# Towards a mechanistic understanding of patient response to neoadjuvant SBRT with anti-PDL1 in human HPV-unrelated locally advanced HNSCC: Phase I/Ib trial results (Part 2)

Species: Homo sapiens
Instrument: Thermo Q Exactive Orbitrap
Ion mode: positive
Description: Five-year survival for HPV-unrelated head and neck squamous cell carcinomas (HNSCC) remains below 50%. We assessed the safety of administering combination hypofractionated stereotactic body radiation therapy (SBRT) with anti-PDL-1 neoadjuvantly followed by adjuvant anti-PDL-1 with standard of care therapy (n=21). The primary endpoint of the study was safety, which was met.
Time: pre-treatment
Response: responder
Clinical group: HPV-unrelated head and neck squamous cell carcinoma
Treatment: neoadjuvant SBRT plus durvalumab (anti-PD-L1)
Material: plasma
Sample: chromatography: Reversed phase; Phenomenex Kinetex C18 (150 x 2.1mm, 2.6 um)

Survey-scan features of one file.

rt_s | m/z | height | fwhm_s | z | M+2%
272 | 91.050 | 2.3e4 | 3 | - | -
273 | 140.983 | 1.3e5 | 34 | - | -
273 | 241.998 | 2.9e4 | 7 | - | -
273 | 124.039 | 2.6e4 | 3 | - | -
273 | 110.522 | 1.7e5 | 10 | - | -
273 | 125.060 | 3.1e4 | 15 | - | -
273 | 97.040 | 3.0e4 | 10 | - | -
273 | 151.075 | 2.9e4 | 3 | - | -
273 | 98.955 | 2.8e4 | 3 | - | -
273 | 173.977 | 2.7e4 | 8 | - | -
273 | 110.519 | 2.7e4 | 3 | - | -
273 | 225.987 | 2.5e4 | 3 | - | -
274 | 99.014 | 1.4e5 | 3 | - | -
274 | 159.965 | 3.1e4 | 8 | - | -
274 | 187.096 | 3.0e4 | 4 | - | -
274 | 180.034 | 3.0e4 | 5 | - | -
274 | 170.985 | 2.9e4 | 2 | - | -
274 | 238.004 | 2.7e4 | 7 | - | -
275 | 173.117 | 3.2e4 | 4 | - | -
275 | 112.076 | 2.7e4 | 6 | - | -
275 | 308.887 | 3.6e4 | 3 | - | -
275 | 193.999 | 3.5e4 | 16 | - | -
275 | 351.020 | 3.1e4 | 3 | - | -
275 | 315.929 | 3.1e4 | 3 | - | -
275 | 87.080 | 2.8e4 | 3 | - | -
275 | 291.951 | 2.6e4 | 2 | - | -
275 | 84.960 | 2.5e4 | 3 | - | -
276 | 135.927 | 3.1e4 | 13 | - | -
276 | 99.014 | 1.4e5 | 9 | - | -
276 | 144.989 | 3.0e4 | 8 | - | -
276 | 237.020 | 2.5e4 | 3 | - | -
276 | 144.024 | 2.1e4 | 4 | - | -
277 | 112.520 | 1.4e5 | 16 | - | -
277 | 127.075 | 6.0e4 | 13 | - | -
277 | 202.996 | 4.5e4 | 11 | - | -
277 | 172.152 | 3.3e4 | 11 | - | -
277 | 72.044 | 3.2e4 | 20 | - | -
277 | 181.122 | 3.1e4 | 12 | - | -
277 | 172.985 | 3.0e4 | 15 | - | -
277 | 155.967 | 3.0e4 | 3 | - | -
277 | 188.998 | 2.9e4 | 5 | - | -
277 | 92.071 | 2.9e4 | 4 | - | -
277 | 114.021 | 2.6e4 | 3 | - | -
277 | 69.994 | 3.3e4 | 2 | - | -
277 | 185.154 | 2.9e4 | 4 | - | -
277 | 153.127 | 3.5e4 | 24 | - | -
277 | 252.943 | 3.1e4 | 20 | - | -
278 | 144.102 | 2.5e4 | 2 | - | -
278 | 138.055 | 2.5e4 | 2 | - | -
278 | 173.117 | 2.8e4 | 2 | - | -
278 | 101.096 | 2.7e4 | 2 | - | -
279 | 98.955 | 4.3e4 | 11 | - | -
279 | 180.978 | 3.6e4 | 3 | - | -
279 | 159.084 | 3.4e4 | 8 | - | -
279 | 139.039 | 3.2e4 | 4 | - | -
279 | 241.216 | 2.7e4 | 5 | - | -
279 | 126.967 | 2.4e4 | 4 | - | -
279 | 91.050 | 3.0e4 | 14 | - | -
279 | 107.950 | 2.9e4 | 14 | - | -
279 | 109.022 | 1.1e5 | 10 | - | -
279 | 234.133 | 3.2e4 | 8 | - | -
279 | 127.087 | 3.0e4 | 13 | - | -
279 | 159.962 | 2.6e4 | 3 | - | -
280 | 153.938 | 3.9e4 | 6 | - | -
280 | 291.950 | 3.3e4 | 5 | - | -
280 | 150.014 | 3.1e4 | 3 | - | -
280 | 348.014 | 2.7e4 | 8 | - | -
280 | 223.096 | 3.0e4 | 3 | - | -
281 | 369.351 | 2.8e4 | 8 | - | -
281 | 198.017 | 2.7e4 | 3 | - | -
281 | 143.931 | 3.6e4 | 23 | - | -
281 | 151.075 | 3.2e4 | 4 | - | -
282 | 121.966 | 3.0e4 | 6 | - | -
282 | 165.962 | 2.9e4 | 3 | - | -
282 | 144.989 | 2.8e4 | 3 | - | -
282 | 97.065 | 2.4e4 | 8 | - | -
283 | 159.006 | 2.9e4 | 7 | - | -
283 | 147.076 | 4.2e4 | 19 | - | -
283 | 149.988 | 3.8e4 | 7 | - | -
283 | 123.117 | 3.8e4 | 22 | - | -
283 | 142.123 | 3.5e4 | 5 | - | -
283 | 488.961 | 3.0e4 | 6 | - | -
283 | 126.055 | 2.9e4 | 3 | - | -
284 | 86.084 | 3.5e4 | 5 | - | -
284 | 182.948 | 2.9e4 | 7 | - | -
284 | 185.153 | 2.7e4 | 5 | - | -
284 | 128.071 | 4.2e4 | 25 | - | -
284 | 191.956 | 4.2e4 | 23 | - | -
284 | 212.944 | 3.8e4 | 7 | - | -
284 | 173.117 | 3.6e4 | 11 | - | -
284 | 221.994 | 3.4e4 | 5 | - | -
284 | 159.965 | 3.4e4 | 3 | - | -
284 | 133.097 | 3.2e4 | 3 | - | -
284 | 151.075 | 3.1e4 | 2 | - | -
284 | 138.055 | 3.0e4 | 9 | - | -
284 | 97.040 | 2.8e4 | 5 | - | -
284 | 85.028 | 2.8e4 | 10 | - | -
284 | 159.962 | 2.5e4 | 5 | - | -
285 | 137.923 | 2.4e4 | 3 | - | -
286 | 110.009 | 2.3e4 | 6 | - | -
286 | 162.002 | 3.0e4 | 11 | - | -
286 | 139.039 | 2.7e4 | 7 | - | -
287 | 99.014 | 1.1e5 | 6 | - | -
287 | 79.997 | 3.3e4 | 12 | - | -
287 | 123.080 | 3.1e4 | 15 | - | -
287 | 94.065 | 2.6e4 | 9 | - | -
287 | 173.977 | 2.4e4 | 2 | - | -
287 | 153.938 | 4.4e4 | 5 | - | -
287 | 291.890 | 4.0e4 | 20 | - | -
287 | 128.971 | 3.2e4 | 12 | - | -
287 | 137.096 | 3.0e4 | 3 | - | -
287 | 176.958 | 2.4e4 | 2 | - | -
287 | 133.530 | 2.8e4 | 5 | - | -
288 | 133.097 | 2.7e4 | 5 | - | -
288 | 70.013 | 2.7e4 | 4 | - | -
288 | 115.039 | 2.5e4 | 4 | - | -
288 | 151.075 | 3.3e4 | 7 | - | -
288 | 215.010 | 2.7e4 | 4 | - | -
288 | 114.066 | 2.7e4 | 3 | - | -
288 | 371.997 | 2.4e4 | 4 | - | -
289 | 119.975 | 3.2e4 | 16 | - | -
289 | 105.520 | 3.1e4 | 2 | - | -
289 | 121.966 | 2.9e4 | 4 | - | -
289 | 127.112 | 2.4e4 | 9 | - | -
289 | 144.024 | 2.4e4 | 2 | - | -
290 | 187.096 | 3.7e4 | 18 | - | -
290 | 175.985 | 2.8e4 | 4 | - | -
290 | 147.076 | 2.9e4 | 9 | - | -
290 | 86.084 | 2.8e4 | 4 | - | -
290 | 147.952 | 2.3e4 | 7 | - | -
290 | 165.963 | 2.2e4 | 2 | - | -
291 | 176.927 | 3.4e4 | 3 | - | -
291 | 159.006 | 3.0e4 | 2 | - | -
292 | 185.154 | 2.5e4 | 6 | - | -
292 | 142.959 | 4.3e4 | 20 | - | -
292 | 169.960 | 3.2e4 | 8 | - | -
292 | 97.040 | 3.1e4 | 11 | - | -
292 | 193.999 | 2.9e4 | 8 | - | -
292 | 102.066 | 2.4e4 | 4 | - | -
292 | 137.096 | 2.4e4 | 7 | - | -
292 | 137.079 | 2.3e4 | 2 | - | -
293 | 137.923 | 3.8e4 | 5 | - | -
293 | 112.076 | 3.2e4 | 13 | - | -
293 | 98.955 | 3.2e4 | 10 | - | -
293 | 229.011 | 3.8e4 | 7 | - | -
293 | 135.927 | 2.9e4 | 11 | - | -
293 | 215.010 | 2.7e4 | 3 | - | -
293 | 213.185 | 2.6e4 | 2 | - | -
293 | 130.123 | 2.5e4 | 7 | - | -
293 | 195.138 | 2.8e4 | 7 | - | -
293 | 369.351 | 2.5e4 | 3 | - | -
293 | 86.084 | 2.4e4 | 6 | - | -
294 | 230.982 | 3.0e4 | 2 | - | -
294 | 139.018 | 3.3e4 | 7 | - | -
294 | 182.947 | 2.8e4 | 10 | - | -
295 | 85.028 | 2.6e4 | 3 | - | -
295 | 212.944 | 3.1e4 | 5 | - | -
295 | 102.536 | 2.7e4 | 4 | - | -
295 | 165.963 | 2.3e4 | 4 | - | -
296 | 84.960 | 2.9e4 | 14 | - | -
296 | 110.009 | 2.3e4 | 3 | - | -
296 | 291.951 | 3.0e4 | 10 | - | -
296 | 70.013 | 2.7e4 | 2 | - | -
296 | 172.985 | 2.6e4 | 4 | - | -
297 | 237.945 | 2.6e4 | 8 | - | -
297 | 99.092 | 2.3e4 | 3 | - | -
297 | 223.096 | 2.4e4 | 1 | - | -
297 | 234.133 | 3.3e4 | 7 | - | -
297 | 123.117 | 2.8e4 | 4 | - | -
297 | 215.010 | 2.8e4 | 2 | - | -
297 | 153.033 | 2.5e4 | 2 | - | -
298 | 348.013 | 3.1e4 | 3 | - | -
298 | 81.017 | 2.6e4 | 3 | - | -
